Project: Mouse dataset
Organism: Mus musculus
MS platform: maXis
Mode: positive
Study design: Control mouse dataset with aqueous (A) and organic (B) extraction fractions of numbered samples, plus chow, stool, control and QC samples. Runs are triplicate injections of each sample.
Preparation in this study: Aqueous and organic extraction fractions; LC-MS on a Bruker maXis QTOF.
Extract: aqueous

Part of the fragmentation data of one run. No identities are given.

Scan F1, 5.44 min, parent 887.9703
peakList <- data.frame(Mz = c(110.0693, 120.0788, 185.1641, 186.1693, 189.0887, 207.0973, 213.1608, 296.1349, 296.1939, 629.3135, 689.3564, 706.3427, 758.8842, 759.1539, 759.3967, 759.6567, 760.1583, 866.7718),
  i = c(21, 31, 100, 23, 35, 28, 39, 21, 22, 34, 21, 23, 25, 29, 32, 20, 20, 22))

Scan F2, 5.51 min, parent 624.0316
peakList <- data.frame(Mz = c(455.9855, 477.9889, 540.0052, 558.0151, 622.0287, 624.0323),
  i = c(3, 4, 10, 4, 100, 3))

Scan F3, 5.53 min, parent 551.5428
peakList <- data.frame(Mz = c(105.0330, 110.0724, 120.0753, 129.1030, 153.1015, 159.0895, 181.0474, 182.0484, 244.1238, 269.1048, 271.2087, 290.1381, 319.2392, 455.1878, 518.2324, 534.2114, 536.2371, 537.2340),
  i = c(31, 33, 17, 29, 17, 35, 52, 18, 18, 20, 18, 17, 19, 18, 22, 44, 100, 26))

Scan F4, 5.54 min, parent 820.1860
peakList <- data.frame(Mz = c(110.0681, 129.1008, 159.0931, 166.0607, 215.1407, 237.1343, 244.0907, 245.1293, 245.1824, 251.1514, 350.2186, 373.2022, 458.3050, 483.2651, 500.2120, 504.7804, 552.2247, 642.4215),
  i = c(24, 54, 36, 79, 24, 100, 28, 22, 31, 22, 37, 23, 32, 25, 31, 21, 23, 28))

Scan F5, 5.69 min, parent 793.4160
peakList <- data.frame(Mz = c(319.2401, 337.2504, 338.2540, 462.2659, 463.2675, 464.2650, 480.2734, 481.2784, 498.2886, 500.2120, 501.2150, 502.2535, 518.2233, 520.2678, 538.2805, 539.2760, 554.2427, 560.2610),
  i = c(13, 33, 9, 100, 33, 10, 21, 9, 11, 44, 12, 9, 11, 13, 28, 9, 18, 18))

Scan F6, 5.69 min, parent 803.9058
peakList <- data.frame(Mz = c(208.0611, 227.1400, 337.2512, 462.2680, 463.2683, 480.2750, 481.2787, 498.2794, 500.2142, 502.2550, 516.1854, 518.1905, 534.1884, 536.1984, 538.2781, 539.2821, 554.2439, 560.2615),
  i = c(9, 12, 49, 100, 37, 27, 14, 15, 22, 9, 11, 11, 9, 12, 20, 8, 9, 17))

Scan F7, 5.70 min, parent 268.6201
peakList <- data.frame(Mz = c(117.0405, 129.0649, 146.1007, 147.1153, 155.0306, 157.0984, 163.9700, 164.0316, 171.1181, 173.0089, 174.0997, 186.1418, 199.9858, 202.9038, 214.0671, 222.9855, 237.8487, 256.0130),
  i = c(82, 65, 66, 99, 65, 95, 78, 70, 65, 77, 68, 64, 63, 63, 67, 100, 63, 80))

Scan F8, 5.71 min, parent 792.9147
peakList <- data.frame(Mz = c(208.0600, 337.2509, 338.2587, 462.2647, 463.2647, 464.2677, 480.2762, 481.2757, 498.2828, 500.2132, 501.2125, 502.2509, 518.2200, 520.2685, 536.2383, 538.2787, 554.2452, 560.2637),
  i = c(8, 32, 11, 100, 25, 16, 20, 9, 11, 44, 16, 8, 14, 18, 7, 32, 15, 8))

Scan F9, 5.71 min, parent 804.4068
peakList <- data.frame(Mz = c(319.2403, 337.2525, 338.2557, 462.2671, 463.2665, 464.2615, 480.2746, 481.2745, 484.2403, 499.2970, 500.2098, 502.2545, 518.2091, 520.2657, 538.2785, 540.2898, 554.2428, 560.2609),
  i = c(12, 29, 15, 100, 37, 12, 26, 13, 10, 10, 13, 11, 12, 14, 24, 10, 10, 17))

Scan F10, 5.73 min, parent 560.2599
peakList <- data.frame(Mz = c(242.0067, 319.2377, 337.2517, 462.2695, 504.2188, 506.2266, 507.2303, 516.1855, 522.2211, 524.2423, 525.2419, 536.2324, 554.2443, 555.2478, 556.2438, 557.2402, 558.2381, 560.2618),
  i = c(5, 5, 10, 4, 6, 22, 5, 7, 5, 17, 5, 10, 34, 9, 5, 8, 24, 100))

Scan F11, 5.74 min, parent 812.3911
peakList <- data.frame(Mz = c(337.2520, 462.2637, 484.2552, 500.2110, 501.2220, 502.2499, 518.2229, 520.2641, 538.2822, 539.2827, 554.2438, 555.2434, 731.3526, 739.8411, 740.8477, 741.3519, 749.3607, 758.3445),
  i = c(25, 64, 21, 100, 19, 18, 41, 32, 44, 22, 42, 24, 18, 21, 28, 19, 23, 20))

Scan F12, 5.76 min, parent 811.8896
peakList <- data.frame(Mz = c(337.2536, 413.2641, 462.2665, 480.2772, 484.2404, 500.2166, 501.2234, 502.2534, 518.2247, 520.2671, 538.2787, 554.2452, 555.2505, 739.8441, 740.3423, 741.3627, 757.8673, 758.3643),
  i = c(23, 25, 63, 23, 20, 100, 33, 27, 47, 25, 25, 72, 34, 61, 35, 19, 24, 21))

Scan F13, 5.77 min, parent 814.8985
peakList <- data.frame(Mz = c(260.1061, 319.2381, 395.2601, 413.2649, 462.2692, 484.2582, 500.2089, 501.2159, 502.2561, 519.2189, 520.2711, 536.2461, 538.2745, 539.2813, 554.2446, 555.2421, 739.8405, 740.3526),
  i = c(25, 25, 27, 33, 87, 37, 63, 39, 28, 25, 30, 41, 100, 32, 54, 34, 38, 28))

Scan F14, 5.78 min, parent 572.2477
peakList <- data.frame(Mz = c(147.1177, 411.1794, 500.2208, 514.1680, 516.1877, 517.1866, 518.1786, 533.1890, 534.1946, 535.1942, 536.2346, 552.2103, 553.2062, 553.2551, 554.2423, 555.2432, 570.2150, 572.2512),
  i = c(13, 15, 12, 20, 83, 56, 22, 16, 39, 27, 39, 37, 18, 12, 100, 52, 26, 38))

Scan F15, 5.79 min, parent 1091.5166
peakList <- data.frame(Mz = c(337.2460, 462.2583, 463.2680, 464.2797, 538.1980, 538.2765, 539.2833, 554.2252, 554.2568, 555.2420, 560.2582, 561.2623, 572.2366, 1053.5051, 1075.5409, 1077.5751, 1089.5172, 1091.5166),
  i = c(15, 35, 16, 15, 29, 27, 15, 24, 25, 17, 60, 18, 18, 17, 28, 16, 32, 100))

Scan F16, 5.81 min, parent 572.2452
peakList <- data.frame(Mz = c(201.1642, 354.0408, 355.2589, 413.2616, 516.1859, 517.1897, 518.1815, 519.1676, 534.1922, 535.2033, 536.2235, 552.2028, 553.2151, 554.2431, 554.7351, 555.2454, 556.2194, 570.2120),
  i = c(14, 12, 16, 11, 82, 37, 27, 11, 38, 31, 17, 26, 19, 100, 16, 37, 18, 35))

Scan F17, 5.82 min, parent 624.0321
peakList <- data.frame(Mz = c(475.9931, 477.9872, 540.0052, 558.0165, 622.0289),
  i = c(3, 5, 14, 4, 100))

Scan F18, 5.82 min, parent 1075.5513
peakList <- data.frame(Mz = c(462.2603, 480.2722, 501.2088, 520.2313, 520.2674, 521.2760, 538.2697, 539.2819, 554.2362, 555.2442, 560.2601, 561.2551, 562.2675, 731.2599, 1055.5261, 1056.5319, 1073.5118, 1075.5389),
  i = c(39, 25, 16, 14, 15, 18, 24, 18, 33, 17, 100, 50, 18, 13, 17, 14, 17, 24))

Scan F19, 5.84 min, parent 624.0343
peakList <- data.frame(Mz = c(475.9942, 477.9873, 540.0052, 558.0147, 622.0295),
  i = c(3, 5, 13, 4, 100))

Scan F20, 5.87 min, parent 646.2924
peakList <- data.frame(Mz = c(129.0990, 159.1153, 179.0465, 221.1722, 409.3073, 462.2642, 485.2671, 536.2435, 552.2258, 554.2436, 555.2480, 556.2457, 560.2764, 572.2556, 573.2532, 613.3259, 636.7755, 644.0086),
  i = c(5, 6, 5, 4, 5, 5, 6, 5, 8, 100, 41, 10, 4, 9, 12, 4, 4, 8))

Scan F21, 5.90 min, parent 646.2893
peakList <- data.frame(Mz = c(110.0723, 241.1941, 243.1298, 317.2182, 337.2599, 406.4845, 536.2202, 552.2223, 554.2443, 554.7382, 555.2482, 556.2524, 560.2590, 563.8078, 564.0725, 572.2684, 573.2505, 644.0083),
  i = c(6, 6, 7, 5, 4, 4, 5, 4, 100, 5, 33, 16, 5, 4, 4, 9, 4, 14))

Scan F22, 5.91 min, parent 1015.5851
peakList <- data.frame(Mz = c(243.1360, 314.1629, 319.2454, 337.2567, 462.2685, 463.2708, 464.2770, 465.2752, 480.2771, 481.2843, 499.3002, 502.2514, 516.2985, 554.2416, 561.2796, 610.0821, 676.3180, 891.0052),
  i = c(10, 11, 10, 16, 100, 43, 23, 21, 57, 10, 16, 11, 19, 15, 12, 10, 11, 11))

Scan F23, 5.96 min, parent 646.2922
peakList <- data.frame(Mz = c(187.1416, 316.2335, 406.2076, 460.2743, 477.3203, 500.2031, 517.2560, 518.2191, 552.2305, 553.2372, 554.2416, 555.2474, 556.2426, 560.2678, 572.2579, 573.2498, 640.2656, 644.0073),
  i = c(9, 7, 7, 7, 7, 10, 8, 8, 7, 11, 100, 44, 10, 7, 22, 7, 7, 22))

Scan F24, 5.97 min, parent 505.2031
peakList <- data.frame(Mz = c(110.0681, 148.0003, 157.1032, 215.1374, 241.1922, 299.1292, 299.2325, 315.1055, 327.1431, 329.1707, 330.1707, 331.1693, 337.2438, 355.2582, 356.2655, 440.0701, 468.2504, 505.2065),
  i = c(23, 14, 8, 9, 8, 9, 9, 8, 11, 100, 27, 18, 13, 16, 9, 8, 9, 35))

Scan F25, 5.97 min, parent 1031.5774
peakList <- data.frame(Mz = c(120.0773, 240.0981, 337.2534, 462.2641, 463.2703, 464.2627, 480.2744, 481.2813, 498.2841, 499.2863, 516.2985, 520.2615, 538.2705, 554.2472, 682.8393, 749.3570, 809.6967, 945.7941),
  i = c(19, 8, 15, 100, 35, 8, 46, 29, 36, 15, 20, 12, 15, 16, 8, 14, 9, 9))

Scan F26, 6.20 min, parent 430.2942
peakList <- data.frame(Mz = c(128.0653, 145.1012, 147.1176, 158.0800, 159.1199, 177.1223, 189.1355, 191.1416, 195.1198, 209.1361, 253.1965, 312.0323, 319.2453, 337.2521, 355.2570, 357.2747, 359.2411, 418.2326),
  i = c(56, 70, 79, 78, 100, 88, 61, 60, 57, 95, 55, 55, 76, 89, 100, 54, 55, 69))

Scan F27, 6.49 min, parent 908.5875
peakList <- data.frame(Mz = c(339.2687, 464.2819, 465.2851, 466.2817, 482.2892, 483.2979, 500.3040, 501.3098, 502.3071),
  i = c(5, 100, 30, 10, 21, 5, 12, 4, 3))

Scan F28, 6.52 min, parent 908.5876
peakList <- data.frame(Mz = c(129.1003, 321.2558, 339.2690, 464.2809, 465.2841, 466.2826, 482.2899, 483.2946, 500.3003, 501.3010),
  i = c(4, 5, 5, 100, 30, 6, 13, 6, 12, 6))

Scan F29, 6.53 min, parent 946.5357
peakList <- data.frame(Mz = c(120.0824, 136.0735, 173.1261, 202.1249, 215.1809, 254.1186, 464.2816, 537.2590, 538.2508, 538.7465, 539.2536, 540.2561, 544.2673, 554.2391, 556.2586, 557.2664, 558.2455, 946.5464),
  i = c(4, 7, 5, 4, 4, 6, 6, 5, 100, 6, 39, 13, 5, 5, 23, 7, 5, 13))

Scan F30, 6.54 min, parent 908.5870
peakList <- data.frame(Mz = c(110.0727, 120.0786, 129.0990, 136.0745, 173.1389, 208.0599, 339.2658, 464.2816, 465.2836, 466.2862, 467.2857, 482.2922, 483.2894, 484.2910, 500.3036, 501.3028, 502.3018, 658.3897),
  i = c(3, 4, 6, 4, 4, 6, 7, 100, 28, 9, 4, 14, 9, 4, 21, 7, 5, 3))

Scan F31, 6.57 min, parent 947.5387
peakList <- data.frame(Mz = c(120.0806, 155.0876, 159.0831, 265.1950, 298.1761, 462.2558, 464.2815, 520.2654, 522.2910, 538.2505, 538.7485, 539.2535, 540.2477, 544.2689, 556.2568, 557.2689, 560.2610, 737.7803),
  i = c(8, 7, 7, 7, 9, 11, 14, 8, 7, 100, 8, 30, 10, 9, 28, 7, 7, 7))

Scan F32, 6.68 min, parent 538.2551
peakList <- data.frame(Mz = c(148.0025, 159.1081, 185.1008, 359.2312, 395.2551, 413.2692, 414.2693, 416.8457, 445.2074, 466.2630, 474.7350, 484.2435, 485.2522, 493.2390, 502.2360, 520.2510, 536.2300, 538.2509),
  i = c(37, 8, 11, 11, 12, 13, 11, 9, 20, 9, 13, 20, 9, 9, 17, 30, 18, 100))

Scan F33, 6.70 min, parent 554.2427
peakList <- data.frame(Mz = c(177.0581, 241.1972, 254.2077, 268.1298, 384.9062, 445.2337, 447.2336, 447.2804, 463.2261, 464.2313, 465.2432, 498.2510, 520.2108, 520.2365, 536.2369, 537.2347, 538.2546, 554.2444),
  i = c(18, 10, 9, 9, 9, 9, 10, 11, 10, 10, 13, 9, 11, 10, 22, 12, 18, 100))

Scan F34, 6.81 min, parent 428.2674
peakList <- data.frame(Mz = c(145.1000, 147.1156, 159.1154, 199.1468, 213.1635, 227.1431, 227.1776, 245.1535, 254.2024, 273.1836, 337.2510, 355.2621, 356.2657, 357.2690, 373.2740, 393.2086, 411.2185, 412.2227),
  i = c(6, 5, 8, 8, 9, 5, 6, 7, 5, 5, 5, 100, 37, 5, 5, 16, 27, 6))

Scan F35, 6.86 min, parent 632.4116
peakList <- data.frame(Mz = c(213.1631, 245.1503, 337.2501, 355.2626, 356.2664, 357.2723, 373.2717, 374.2733, 419.2640, 429.2313, 431.2728, 447.2408, 448.2457, 465.2515, 466.2541, 483.2592),
  i = c(3, 6, 4, 100, 28, 5, 14, 5, 3, 9, 9, 42, 12, 37, 9, 5))

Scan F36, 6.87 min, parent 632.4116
peakList <- data.frame(Mz = c(213.1627, 245.1507, 319.2368, 337.2508, 355.2627, 356.2664, 357.2687, 373.2734, 374.2760, 429.2311, 431.2756, 447.2413, 448.2458, 465.2513, 466.2549, 483.2612),
  i = c(4, 4, 4, 6, 100, 29, 4, 15, 3, 9, 8, 39, 10, 37, 12, 6))

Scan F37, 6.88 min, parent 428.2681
peakList <- data.frame(Mz = c(145.0999, 147.1149, 159.1159, 173.1321, 199.1463, 213.1625, 227.1784, 245.1524, 254.2044, 337.2503, 355.2629, 356.2655, 357.2689, 373.2733, 393.2095, 394.2131, 411.2198, 412.2236),
  i = c(6, 8, 7, 5, 10, 9, 7, 8, 8, 6, 100, 29, 6, 7, 15, 5, 25, 7))

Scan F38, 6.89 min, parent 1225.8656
peakList <- data.frame(Mz = c(355.2624, 356.2665, 357.2692, 373.2728, 374.2766, 375.2810, 391.2859, 781.5533, 799.5700, 800.5728, 817.5817, 818.5830, 819.5880),
  i = c(58, 18, 3, 100, 22, 4, 8, 4, 12, 5, 27, 11, 3))

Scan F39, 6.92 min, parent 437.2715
peakList <- data.frame(Mz = c(131.0815, 145.0963, 159.1152, 181.1158, 185.1324, 194.0083, 199.1453, 213.1660, 228.1780, 242.1995, 254.2006, 335.1357, 355.2612, 356.2610, 407.1612, 409.1837, 411.7171, 429.2227),
  i = c(13, 12, 15, 15, 12, 13, 12, 18, 12, 12, 15, 14, 100, 32, 18, 36, 12, 19))

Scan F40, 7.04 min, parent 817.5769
peakList <- data.frame(Mz = c(110.0701, 129.1014, 131.0794, 136.0734, 173.1302, 181.0552, 227.1093, 247.1650, 250.1186, 273.1835, 354.1682, 355.2625, 356.2659, 373.2725, 374.2792, 721.4012, 786.9228, 817.5872),
  i = c(8, 12, 8, 8, 11, 9, 8, 9, 8, 8, 8, 100, 43, 63, 21, 9, 9, 9))

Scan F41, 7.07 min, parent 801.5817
peakList <- data.frame(Mz = c(102.0511, 110.0721, 129.1012, 136.0735, 141.0182, 141.0663, 159.0941, 245.1478, 260.1407, 337.2499, 355.2623, 356.2630, 357.2772, 358.2848, 373.2720, 374.2739, 395.2436, 742.6486),
  i = c(12, 9, 17, 9, 9, 9, 8, 9, 10, 8, 100, 19, 35, 10, 34, 18, 8, 11))

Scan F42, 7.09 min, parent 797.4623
peakList <- data.frame(Mz = c(120.0796, 129.1022, 136.0745, 141.0192, 141.1045, 159.0309, 159.0924, 163.0609, 189.1622, 193.1592, 203.1780, 217.1951, 323.1615, 355.2614, 423.3597, 424.3616, 441.3694, 442.3837),
  i = c(31, 38, 45, 51, 25, 25, 27, 63, 31, 29, 26, 24, 27, 64, 100, 53, 71, 32))

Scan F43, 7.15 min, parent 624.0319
peakList <- data.frame(Mz = c(415.9742, 455.9838, 477.9865, 540.0053, 558.0135, 622.0289, 624.0329),
  i = c(3, 3, 4, 15, 5, 100, 3))

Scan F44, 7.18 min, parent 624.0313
peakList <- data.frame(Mz = c(455.9894, 477.9890, 540.0060, 558.0131, 622.0295),
  i = c(3, 6, 12, 4, 100))

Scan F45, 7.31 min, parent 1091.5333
peakList <- data.frame(Mz = c(110.0701, 120.0809, 127.0378, 129.0990, 141.1059, 212.0946, 216.0987, 245.1249, 405.3441, 425.3604, 507.1268, 508.1369, 538.2404, 542.1027, 545.2645, 799.4331, 869.6935, 1091.5387),
  i = c(15, 12, 19, 19, 12, 15, 14, 13, 14, 12, 19, 12, 17, 12, 12, 14, 12, 100))

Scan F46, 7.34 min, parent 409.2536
peakList <- data.frame(Mz = c(103.0569, 193.1195, 204.1021, 219.0137, 225.0724, 261.1927, 266.0937, 282.9855, 286.1852, 299.7421, 313.1195, 336.2539, 341.2299, 349.9894, 353.1127, 355.2644, 407.2455, 409.2534),
  i = c(15, 15, 17, 21, 15, 17, 16, 16, 18, 15, 16, 16, 19, 19, 15, 23, 15, 100))

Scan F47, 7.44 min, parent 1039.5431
peakList <- data.frame(Mz = c(127.0373, 136.0726, 145.0480, 147.0598, 159.0895, 189.1612, 203.1814, 217.1938, 228.1824, 279.1084, 405.3474, 406.3527, 423.3614, 424.3652, 441.3725, 538.2489, 567.4038, 599.3919),
  i = c(13, 12, 56, 12, 15, 11, 10, 21, 11, 14, 37, 15, 100, 44, 13, 13, 23, 20))

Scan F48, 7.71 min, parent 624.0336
peakList <- data.frame(Mz = c(455.9878, 475.9932, 477.9897, 540.0044, 558.0165, 622.0285, 624.0326),
  i = c(4, 3, 6, 14, 5, 100, 3))

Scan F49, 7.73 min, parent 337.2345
peakList <- data.frame(Mz = c(95.9194, 128.0600, 131.1149, 134.9506, 152.9858, 160.9696, 211.8745, 214.1169, 234.2866, 239.1461, 240.0395, 241.1137, 243.1080, 247.9323, 265.1726, 318.1759, 335.2173, 337.2330),
  i = c(8, 8, 8, 9, 10, 10, 9, 9, 9, 9, 9, 10, 9, 9, 12, 9, 11, 100))

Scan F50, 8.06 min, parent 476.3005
peakList <- data.frame(Mz = c(104.1069, 104.1286, 105.1103, 146.9818, 184.0722, 304.2657, 335.2575, 373.2074, 417.2365, 418.2393, 419.2433, 476.3065),
  i = c(22, 3, 4, 9, 3, 3, 12, 3, 100, 23, 7, 9))

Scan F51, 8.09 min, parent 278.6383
peakList <- data.frame(Mz = c(104.1066, 112.9892, 118.9165, 124.9986, 136.9307, 153.0769, 154.9420, 162.9457, 163.9528, 180.9567, 181.9610, 184.0725, 192.9542, 210.9697, 216.1267, 222.0908, 224.1022, 240.0997),
  i = c(13, 26, 20, 19, 21, 12, 16, 28, 13, 15, 9, 100, 17, 14, 12, 9, 10, 13))

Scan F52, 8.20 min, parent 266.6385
peakList <- data.frame(Mz = c(104.1061, 112.9894, 118.9197, 124.9984, 135.9207, 136.9305, 154.9400, 162.9462, 163.0137, 163.9522, 166.0619, 172.9498, 180.9560, 184.0728, 192.9553, 198.9667, 208.0071, 210.9672),
  i = c(35, 33, 41, 26, 20, 99, 41, 59, 13, 13, 21, 24, 33, 100, 32, 25, 13, 29))

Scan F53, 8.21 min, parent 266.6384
peakList <- data.frame(Mz = c(98.9841, 104.1059, 112.9897, 118.9194, 121.0950, 124.9986, 130.9993, 136.9303, 139.0340, 154.9394, 162.9456, 166.0628, 180.9574, 184.0718, 192.9571, 198.9680, 210.9660, 240.0991),
  i = c(19, 55, 33, 39, 12, 33, 19, 90, 16, 46, 62, 14, 50, 100, 29, 29, 21, 12))

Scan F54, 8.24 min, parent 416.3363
peakList <- data.frame(Mz = c(103.0394, 105.0751, 121.0996, 133.0627, 139.1092, 144.0995, 145.0500, 145.1080, 184.0761, 195.1745, 204.1194, 213.2312, 219.2083, 237.2219, 262.2253, 339.2481, 383.2792, 416.3360),
  i = c(6, 6, 5, 6, 4, 21, 14, 6, 7, 4, 5, 5, 4, 9, 5, 7, 6, 100))

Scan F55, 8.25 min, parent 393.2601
peakList <- data.frame(Mz = c(83.0516, 109.1035, 119.0887, 133.1003, 136.9290, 144.1001, 183.1161, 184.0719, 185.0765, 220.9415, 222.0285, 233.0090, 254.9986, 269.9713, 308.8730, 336.0790, 391.2359, 393.2587),
  i = c(10, 15, 9, 10, 13, 33, 9, 9, 10, 10, 11, 10, 9, 10, 9, 10, 21, 100))

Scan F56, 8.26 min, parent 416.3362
peakList <- data.frame(Mz = c(95.0869, 97.1024, 133.0613, 135.1123, 137.0489, 139.0365, 144.1007, 145.0471, 145.1140, 161.1343, 171.1114, 184.0758, 210.9660, 239.1802, 339.2511, 357.2706, 363.1958, 416.3351),
  i = c(7, 6, 9, 9, 6, 6, 17, 10, 6, 12, 6, 7, 6, 5, 13, 7, 6, 100))

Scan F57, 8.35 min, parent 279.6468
peakList <- data.frame(Mz = c(104.1064, 110.9757, 112.9904, 118.9198, 124.9988, 135.9225, 136.9300, 154.9399, 162.9458, 166.0609, 172.9517, 180.9570, 181.0259, 184.0728, 192.9565, 198.9682, 210.9682, 240.0990),
  i = c(15, 13, 22, 17, 65, 15, 37, 14, 49, 18, 11, 26, 24, 100, 13, 13, 15, 33))

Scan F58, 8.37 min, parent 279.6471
peakList <- data.frame(Mz = c(97.9652, 102.9278, 104.1056, 110.9740, 112.9902, 118.9192, 124.9994, 133.0322, 135.9239, 136.9307, 154.9409, 162.9470, 166.0615, 180.9556, 184.0728, 192.9568, 240.0260, 240.1019),
  i = c(9, 8, 12, 25, 15, 32, 78, 11, 18, 54, 26, 36, 25, 35, 100, 14, 9, 22))

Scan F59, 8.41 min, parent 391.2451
peakList <- data.frame(Mz = c(86.9396, 97.0259, 111.0937, 172.9543, 210.9687, 214.9600, 214.9974, 215.9876, 243.0678, 248.9017, 280.9706, 309.9688, 315.1516, 325.1092, 334.1044, 355.0080, 371.9678, 391.2458),
  i = c(7, 9, 7, 8, 10, 7, 7, 8, 7, 7, 7, 9, 8, 12, 15, 7, 10, 100))

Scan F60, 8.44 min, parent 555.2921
peakList <- data.frame(Mz = c(98.9824, 151.1476, 155.0101, 156.0151, 184.0715, 239.2370, 243.0263, 313.2717, 314.2769, 317.0586, 318.0711, 325.1112, 337.2698, 390.9915, 393.2418, 401.2917, 451.1740, 471.1658),
  i = c(9, 6, 100, 5, 34, 18, 6, 53, 8, 10, 5, 5, 12, 7, 9, 14, 7, 6))
